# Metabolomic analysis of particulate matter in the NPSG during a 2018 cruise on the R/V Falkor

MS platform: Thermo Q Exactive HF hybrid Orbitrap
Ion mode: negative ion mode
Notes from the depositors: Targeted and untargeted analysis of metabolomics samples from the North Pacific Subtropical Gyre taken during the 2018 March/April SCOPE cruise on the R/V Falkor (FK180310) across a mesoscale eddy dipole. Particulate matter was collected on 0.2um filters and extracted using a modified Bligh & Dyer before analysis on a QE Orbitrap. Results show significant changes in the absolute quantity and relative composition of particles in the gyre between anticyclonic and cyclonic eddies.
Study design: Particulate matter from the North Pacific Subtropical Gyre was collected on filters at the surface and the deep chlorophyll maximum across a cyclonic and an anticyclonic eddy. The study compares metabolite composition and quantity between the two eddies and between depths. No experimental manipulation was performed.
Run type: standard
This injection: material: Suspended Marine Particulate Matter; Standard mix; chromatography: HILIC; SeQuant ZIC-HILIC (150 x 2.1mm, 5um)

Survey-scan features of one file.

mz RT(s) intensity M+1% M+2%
227.092 68 9.9e4 - -
92.024 69 7.8e5 - -
148.051 69 6.2e5 - -
136.051 69 6.1e5 - -
134.035 69 6.0e5 - -
133.051 69 5.3e5 - -
131.035 69 5.3e5 - -
186.078 69 4.8e5 - -
66.009 69 4.4e5 - -
110.035 69 4.2e5 - -
111.055 69 3.9e5 - -
122.035 69 3.8e5 - -
162.067 69 3.5e5 - -
138.066 69 3.5e5 - -
149.046 69 2.0e5 - -
165.077 69 2.0e5 - -
190.073 69 1.8e5 - -
74.024 69 1.6e5 - -
146.035 69 1.5e5 - -
150.030 69 1.5e5 - -
217.072 69 1.5e5 - -
243.100 69 1.1e5 - -
345.156 69 1.1e5 - -
158.072 69 1.0e5 - -
69.008 70 2.0e5 - -
102.055 70 1.1e5 - -
169.086 70 1.1e5 - -
136.076 72 1.3e5 - -
82.029 73 7.1e5 - -
68.013 73 6.6e5 - -
123.055 73 5.5e5 - -
227.333 73 2.0e5 - -
96.008 73 1.5e5 - -
84.008 73 1.4e5 - -
277.166 73 1.1e5 - -
60.974 76 1.9e5 - -
60.967 77 4.1e5 - -
65.013 79 4.1e5 - -
200.173 79 1.1e5 - -
229.144 79 1.1e5 - -
80.011 79 9.8e4 - -
72.992 80 1.4e5 - -
331.177 82 1.3e5 - -
301.166 83 1.3e5 - -
287.114 83 1.3e5 - -
152.046 83 1.3e5 - -
280.265 83 9.8e4 - -
61.005 84 1.7e5 - -
96.976 84 1.3e5 - -
161.046 85 1.6e5 - -
61.010 85 1.4e5 - -
135.067 85 1.3e5 - -
156.056 85 1.2e5 - -
200.094 85 1.2e5 - -
160.051 85 1.1e5 - -
239.140 85 1.0e5 - -
117.928 87 3.4e5 - -
60.975 88 1.4e5 - -
61.027 89 2.4e5 - -
272.070 89 1.9e5 - -
61.009 89 1.6e5 - -
60.983 90 6.6e5 - -
271.071 90 4.9e5 - -
76.969 90 4.9e5 - -
247.083 90 3.3e5 - -
247.101 90 2.9e5 - -
297.153 90 1.5e5 - -
133.040 90 1.3e5 - -
111.044 90 1.2e5 - -
119.024 90 1.0e5 - -
151.039 90 1.0e5 - -
82.029 90 7.4e5 - -
120.056 90 6.3e5 - -
121.051 90 4.7e5 - -
111.055 90 4.2e5 - -
150.066 90 4.0e5 - -
133.051 90 3.7e5 - -
265.062 90 3.7e5 - -
159.066 90 3.4e5 - -
108.019 90 2.8e5 - -
336.328 90 2.7e5 - -
100.039 90 2.3e5 - -
265.148 90 1.7e5 - -
137.035 90 1.6e5 - -
93.008 90 1.3e5 - -
117.091 90 1.3e5 - -
217.072 90 1.2e5 - -
136.051 91 6.7e5 - -
257.043 91 3.6e5 - -
138.066 91 3.4e5 - -
465.156 91 1.5e5 - -
141.001 91 1.1e5 - -
343.229 92 1.5e5 - -
273.186 93 5.5e5 - -
359.223 93 3.0e5 - -
322.244 93 2.4e5 - -
327.279 93 2.0e5 - -
251.202 93 1.9e5 - -
214.080 93 1.3e5 - -
80.011 93 1.2e5 - -
264.565 94 2.4e5 - -
247.171 94 2.2e5 - -
275.202 94 2.2e5 - -
239.140 94 1.3e5 - -
331.177 94 1.2e5 - -
227.093 94 9.9e4 - -
227.202 95 6.1e5 - -
323.223 95 3.1e5 - -
227.326 95 1.8e5 - -
365.270 95 1.7e5 - -
317.213 95 1.6e5 - -
269.213 95 1.5e5 - -
199.134 95 1.2e5 - -
342.267 96 2.9e5 - -
208.059 96 2.7e5 - -
225.186 96 2.2e5 - -
338.239 96 2.0e5 - -
263.114 96 1.3e5 - -
213.186 96 1.1e5 - -
118.926 96 1.0e5 - -
343.273 97 5.5e5 - -
359.268 98 7.4e5 34 -
60.870 98 4.9e5 - -
529.136 98 1.6e5 - -
225.089 98 1.6e5 - -
333.208 98 1.4e5 - -
61.017 99 6.8e5 - -
241.072 99 1.5e5 - -
315.146 99 1.5e5 - -
337.239 99 1.4e5 - -
285.135 99 1.1e5 - -
60.967 100 6.1e5 - -
301.230 100 1.4e5 - -
200.173 100 1.2e5 - -
503.157 100 4.6e5 28 -
248.080 100 3.7e5 - -
195.051 100 2.9e5 - -
354.234 100 2.4e5 - -
311.187 100 1.8e5 - -
119.060 100 1.3e5 - -
355.240 101 2.3e5 - -
61.027 101 1.9e5 - -
253.145 101 1.4e5 - -
158.008 101 1.2e5 - -
301.166 101 1.1e5 - -
171.138 102 4.8e5 - -
186.154 102 2.2e5 - -
160.051 102 1.2e5 - -
331.140 102 1.2e5 - -
560.876 102 1.1e5 - -
287.114 102 1.0e5 - -
60.957 103 2.5e5 - -
72.992 103 1.7e5 - -
372.243 103 1.4e5 - -
243.087 103 1.3e5 - -
165.040 103 1.1e5 - -
194.043 104 1.2e5 - -
172.139 105 5.5e5 - -
210.023 105 4.0e5 - -
356.247 105 2.3e5 - -
173.118 105 1.8e5 - -
357.256 106 4.9e5 - -
199.043 107 4.1e5 - -
150.066 108 7.6e5 - -
65.997 108 7.3e5 - -
163.062 108 7.3e5 - -
81.045 108 7.0e5 - -
147.067 108 6.9e5 - -
110.035 108 6.7e5 - -
122.035 108 6.4e5 - -
186.078 108 6.0e5 - -
162.067 108 5.3e5 - -
175.062 108 5.2e5 - -
146.072 108 4.8e5 - -
189.077 108 4.6e5 - -
95.024 108 4.5e5 - -
144.056 108 4.5e5 - -
138.066 108 4.5e5 - -
173.082 108 4.4e5 - -
198.078 108 4.3e5 - -
108.056 108 4.2e5 - -
60.869 108 4.2e5 - -
76.969 108 4.1e5 - -
96.056 108 4.1e5 - -
124.051 108 4.1e5 - -
172.062 108 3.8e5 - -
93.008 108 3.6e5 - -
210.078 108 2.9e5 - -
202.073 108 2.8e5 - -
121.040 108 2.8e5 - -
216.089 108 2.6e5 - -
190.073 108 2.5e5 - -
84.008 108 2.5e5 - -
108.019 108 2.4e5 - -
135.067 108 2.1e5 - -
133.040 108 2.0e5 - -
161.046 108 1.9e5 - -
150.030 108 1.5e5 - -
241.108 108 1.4e5 - -
191.093 108 1.4e5 - -
345.156 108 1.1e5 - -
373.251 109 3.9e5 - -
375.263 109 3.2e5 - -
143.107 110 5.7e5 - -
227.322 110 2.0e5 - -
263.114 110 1.3e5 - -
325.083 111 2.2e5 - -
362.288 111 2.0e5 - -
375.203 111 1.8e5 - -
374.257 111 5.4e5 - -
61.027 111 2.7e5 - -
96.976 111 1.9e5 - -
371.235 111 1.7e5 - -
183.102 111 1.6e5 - -
215.165 111 1.4e5 - -
185.118 112 1.3e5 - -
239.140 112 1.3e5 - -
360.277 113 3.7e5 - -
363.167 113 1.4e5 - -
301.130 113 1.3e5 - -
373.187 113 1.2e5 - -
89.023 113 1.2e5 - -
99.925 113 1.2e5 - -
331.177 114 1.5e5 - -
200.173 114 1.2e5 - -
361.284 115 6.1e5 - -
81.045 115 3.8e5 - -
111.055 115 3.3e5 - -
114.019 115 2.8e5 - -
111.019 115 2.6e5 - -
172.976 115 1.4e5 - -
229.144 116 1.8e5 - -
180.958 116 1.8e5 - -
249.098 116 1.0e5 - -
121.051 117 6.7e5 - -
121.029 117 5.5e5 - -
133.051 117 4.5e5 - -
376.272 117 3.1e5 - -
189.078 117 2.9e5 - -
90.009 117 2.8e5 - -
201.113 117 1.9e5 - -
133.040 117 1.9e5 - -
242.176 117 1.8e5 - -
535.125 117 1.7e5 - -
390.252 117 1.6e5 - -
229.108 117 1.6e5 - -
183.067 117 1.4e5 - -
199.097 117 1.4e5 - -
129.091 118 3.2e5 - -
61.010 118 1.7e5 - -
201.149 118 1.3e5 - -
267.059 119 6.8e5 30 -
131.035 119 6.5e5 - -
147.067 119 4.3e5 - -
122.035 119 3.6e5 - -
146.071 119 3.5e5 - -
175.062 119 3.1e5 - -
235.119 119 2.6e5 - -
378.284 119 2.2e5 - -
257.103 119 1.8e5 - -
97.040 119 1.8e5 - -
161.046 119 1.7e5 - -
108.039 119 1.3e5 - -
169.051 119 1.3e5 - -
227.093 119 1.3e5 - -
405.213 119 1.3e5 - -
89.013 119 1.1e5 - -
61.002 120 5.8e5 - -
377.279 120 4.4e5 - -
349.187 120 1.3e5 - -
311.169 120 1.3e5 - -
167.071 120 1.3e5 - -
158.911 121 1.8e5 - -
100.039 121 1.4e5 - -
185.027 122 2.4e5 - -
243.172 122 2.3e5 - -
157.015 122 1.9e5 - -
160.911 122 1.7e5 - -
389.246 122 1.2e5 - -
299.114 122 1.2e5 - -
383.096 122 1.2e5 - -
84.008 123 1.6e5 - -
111.044 123 1.1e5 - -
215.092 124 4.9e5 - -
277.166 124 1.5e5 - -
241.108 124 1.4e5 - -
389.182 124 1.3e5 - -
76.969 125 5.1e5 - -
129.055 125 4.0e5 - -
171.102 125 3.3e5 - -
99.044 125 2.6e5 - -
227.316 125 2.1e5 - -
141.000 125 1.0e5 - -
319.140 125 1.0e5 - -
171.067 126 6.3e5 - -
118.040 126 5.8e5 - -
157.051 126 5.2e5 - -
90.009 126 3.1e5 - -
60.957 126 2.6e5 - -
146.035 126 2.2e5 - -
96.056 126 2.2e5 - -
149.046 126 2.1e5 - -
116.024 126 1.9e5 - -
119.061 126 1.9e5 - -
200.094 126 1.8e5 - -
191.093 126 1.7e5 - -
174.078 126 1.3e5 - -
331.140 126 1.1e5 - -
112.998 126 1.0e5 - -
131.035 127 7.7e5 - -
130.040 127 6.7e5 - -
134.035 127 6.1e5 - -
65.013 127 6.0e5 - -
82.029 127 5.7e5 - -
82.040 127 5.5e5 - -
92.024 127 5.4e5 - -
136.051 127 4.8e5 - -
148.051 127 4.7e5 - -
123.055 127 4.7e5 - -
159.067 127 4.4e5 - -
163.062 127 3.5e5 - -
124.051 127 3.1e5 - -
93.008 127 2.8e5 - -
198.078 127 2.8e5 - -
110.035 127 2.5e5 - -
134.071 127 2.1e5 - -
108.019 127 2.0e5 - -
99.019 127 2.0e5 - -
273.099 127 1.8e5 - -
108.056 127 1.7e5 - -
125.035 127 1.6e5 - -
76.987 127 1.2e5 - -
136.076 127 1.2e5 - -
299.150 128 1.1e5 - -
357.193 128 1.0e5 - -
259.119 129 5.8e5 - -
185.082 129 5.6e5 - -
393.274 129 5.3e5 43 -
392.268 129 4.6e5 - -
114.935 129 4.5e5 - -
406.109 129 4.3e5 - -
273.135 129 3.5e5 - -
620.994 129 2.9e5 - -
187.097 129 2.9e5 - -
409.268 129 2.1e5 - -
229.156 129 2.1e5 - -
301.166 129 1.9e5 - -
186.624 129 1.8e5 - -
169.086 129 1.8e5 - -
391.198 129 1.8e5 - -
305.125 129 1.8e5 - -
285.135 129 1.4e5 - -
300.193 129 1.3e5 - -
373.187 129 1.2e5 - -
289.130 130 7.8e5 - -
348.086 130 5.1e5 - -
531.055 130 4.8e5 - -
335.172 130 4.5e5 - -
529.058 130 4.4e5 - -
243.124 130 4.1e5 - -
201.077 130 4.0e5 - -
291.145 130 4.0e5 - -
355.240 130 3.8e5 - -
317.161 130 3.4e5 - -
219.124 130 3.2e5 - -
245.103 130 3.0e5 - -
157.086 130 2.4e5 - -
271.119 130 2.2e5 - -
459.120 130 2.2e5 - -
391.261 130 2.2e5 - -
219.066 130 2.1e5 - -
263.114 130 2.0e5 - -
155.071 130 2.0e5 - -
303.145 130 2.0e5 - -
243.088 130 1.8e5 - -
287.114 130 1.6e5 - -
408.263 130 1.2e5 - -
215.165 130 1.1e5 - -
243.160 130 1.0e5 - -
330.204 130 1.0e5 - -
203.092 131 5.4e5 - -
217.108 131 3.3e5 - -
275.114 131 3.0e5 - -
307.140 131 2.1e5 - -
275.151 131 2.0e5 - -
173.118 131 1.8e5 - -
247.119 131 1.7e5 - -
60.974 131 1.7e5 - -
363.166 131 1.3e5 - -
237.125 132 4.7e5 - -
273.070 132 1.9e5 - -
89.023 132 1.4e5 - -
293.161 132 1.2e5 - -
125.060 132 1.1e5 - -
365.182 132 1.1e5 - -
97.065 132 2.8e5 - -
72.992 132 2.5e5 - -
99.925 132 1.7e5 - -
231.087 133 3.0e5 - -
101.023 133 1.4e5 - -
